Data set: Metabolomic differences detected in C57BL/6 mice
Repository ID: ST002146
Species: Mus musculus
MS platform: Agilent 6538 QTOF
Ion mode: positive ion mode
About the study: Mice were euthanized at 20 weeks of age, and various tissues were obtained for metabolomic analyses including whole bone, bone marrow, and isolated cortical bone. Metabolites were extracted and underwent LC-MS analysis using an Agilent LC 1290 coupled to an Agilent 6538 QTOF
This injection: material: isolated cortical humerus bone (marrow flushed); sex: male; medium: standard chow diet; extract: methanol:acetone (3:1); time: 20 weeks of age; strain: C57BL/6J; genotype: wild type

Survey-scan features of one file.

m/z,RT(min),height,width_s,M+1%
379.907,2.16,4.6e3,11,-
507.919,2.16,3.4e3,22,-
264.075,2.16,3.3e3,8,-
643.897,2.16,3.0e3,8,-
377.207,2.16,2.8e3,22,-
491.924,2.16,2.3e3,22,-
441.996,2.16,1.9e3,15,-
308.951,2.16,1.4e3,11,-
183.010,2.18,2.6e3,16,-
917.566,2.18,2.6e3,15,-
796.857,2.18,2.4e3,18,-
711.878,2.18,2.3e3,15,-
140.103,2.18,1.9e3,35,-
308.157,2.20,3.9e3,15,-
240.963,2.20,3.1e3,41,-
488.321,2.20,2.7e3,12,-
660.881,2.20,2.7e3,23,-
728.866,2.20,2.4e3,16,-
225.029,2.20,2.2e3,11,-
953.665,2.20,1.7e3,5,-
932.825,2.20,1.7e3,14,-
887.582,2.20,1.6e3,10,-
889.795,2.23,8.1e3,26,-
464.270,2.23,4.9e3,15,-
287.961,2.23,4.6e3,25,-
524.911,2.23,2.9e3,15,-
176.150,2.23,2.5e3,59,-
135.118,2.23,2.1e3,20,-
272.178,2.23,2.0e3,27,-
661.882,2.23,1.9e3,14,-
541.275,2.23,1.8e3,14,-
281.979,2.23,1.7e3,11,-
410.917,2.23,1.7e3,8,-
925.635,2.23,1.4e3,5,-
957.526,2.25,7.3e3,19,60
340.355,2.25,4.8e3,16,-
388.935,2.25,4.3e3,18,-
445.270,2.25,4.3e3,11,36
467.799,2.25,4.0e3,29,-
974.515,2.25,3.5e3,10,45
